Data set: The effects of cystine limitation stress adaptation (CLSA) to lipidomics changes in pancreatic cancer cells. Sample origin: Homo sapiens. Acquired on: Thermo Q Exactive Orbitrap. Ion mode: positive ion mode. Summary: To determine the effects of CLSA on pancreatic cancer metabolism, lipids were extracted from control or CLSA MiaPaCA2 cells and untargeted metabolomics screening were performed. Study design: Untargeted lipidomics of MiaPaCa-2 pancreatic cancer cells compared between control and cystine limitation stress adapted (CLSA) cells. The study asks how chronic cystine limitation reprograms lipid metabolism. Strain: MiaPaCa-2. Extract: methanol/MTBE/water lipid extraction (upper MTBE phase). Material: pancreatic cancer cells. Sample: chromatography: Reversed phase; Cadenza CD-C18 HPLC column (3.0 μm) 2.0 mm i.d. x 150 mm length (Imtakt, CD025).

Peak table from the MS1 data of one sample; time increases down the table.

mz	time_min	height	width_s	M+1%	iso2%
405.2672	4.01	7.0e5	60	-	-
382.3317	4.01	6.6e5	37	-	-
422.2901	4.04	3.7e6	21	26	-
492.3686	4.04	1.6e6	21	38	-
478.3530	4.04	1.5e6	21	33	-
228.2324	4.04	1.2e6	17	-	-
396.3475	4.04	7.7e5	37	-	-
456.4048	4.04	5.0e5	16	-	-
258.2064	4.04	4.6e5	44	-	-
354.3004	4.04	4.4e5	35	-	-
235.1694	4.04	4.1e5	19	-	-
187.0966	4.04	4.1e5	64	-	-
564.3380	4.04	3.5e5	15	-	-
466.3295	4.09	2.8e6	17	26	-
450.3217	4.09	1.0e6	17	-	-
311.2946	4.09	6.5e5	20	-	-
394.2589	4.09	6.1e5	16	-	-
278.2691	4.09	5.5e5	21	-	-
244.1908	4.09	5.3e5	76	-	-
398.3994	4.09	3.8e5	30	-	-
494.3839	4.09	3.3e5	9	-	-
234.1701	4.09	3.3e5	57	-	-
512.4156	4.09	3.3e5	17	-	-
458.3843	4.13	1.0e6	23	-	-
328.3211	4.13	9.6e5	25	-	-
444.3686	4.13	9.5e5	20	-	-
472.4000	4.13	9.2e5	20	-	-
508.4007	4.13	7.0e5	40	-	-
412.4152	4.13	5.5e5	20	-	-
356.3525	4.13	5.0e5	19	-	-
272.2584	4.13	4.6e5	12	-	-
508.2755	4.13	4.1e5	81	-	-
347.2259	4.13	4.1e5	27	-	-
402.3216	4.16	3.1e6	17	31	-
486.4158	4.16	1.6e6	20	32	-
279.2796	4.16	6.2e5	14	-	-
384.3837	4.16	5.2e5	37	-	-
329.3246	4.16	4.2e5	9	-	-
480.2806	4.16	4.2e5	48	-	-
261.2426	4.16	3.8e5	10	-	-
